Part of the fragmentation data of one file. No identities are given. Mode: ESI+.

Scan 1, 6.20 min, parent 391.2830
major [over 30%] | 149.0281 150.1217 279.8778
moderate [10 to 30%] | 166.8853 168.0376 260.9625 279.0278
minor [up to 10%] | 257.7482 300.8774 302.8702 320.8764 346.9844 347.7556 371.1553 374.6796

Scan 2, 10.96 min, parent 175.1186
major [over 30%] | 59.8936 116.0068 130.0214 156.9984 158.0689
minor [up to 10%] | 69.9096 112.0379 114.0495 139.9630

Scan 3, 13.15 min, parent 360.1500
major [over 30%] | 270.1912 324.1389
moderate [10 to 30%] | 294.1996 342.1590
minor [up to 10%] | 223.0811 259.0145 278.0201 279.2843 325.0981 343.1150

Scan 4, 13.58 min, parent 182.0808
major [over 30%] | 164.9376
moderate [10 to 30%] | 135.9614

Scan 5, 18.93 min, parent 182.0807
major [over 30%] | 164.9507
moderate [10 to 30%] | 136.0275

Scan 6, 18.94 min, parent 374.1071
major [over 30%] | 181.9855
moderate [10 to 30%] | 164.9627
minor [up to 10%] | 135.9529

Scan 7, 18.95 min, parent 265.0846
major [over 30%] | 118.9505 135.8934
minor [up to 10%] | 248.0772

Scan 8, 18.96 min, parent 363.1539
major [over 30%] | 181.9867
minor [up to 10%] | 135.9930 165.0551 316.1399 317.2286

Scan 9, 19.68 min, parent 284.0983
major [over 30%] | 151.9582

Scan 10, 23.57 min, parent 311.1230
major [over 30%] | 182.0709
moderate [10 to 30%] | 164.9723
minor [up to 10%] | 136.0695 293.1080 294.1166

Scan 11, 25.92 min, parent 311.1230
major [over 30%] | 181.9815
moderate [10 to 30%] | 164.9917
minor [up to 10%] | 136.0340 293.2986 294.2438

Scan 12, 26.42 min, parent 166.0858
major [over 30%] | 119.9515
minor [up to 10%] | 148.8656

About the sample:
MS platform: LTQ-FT
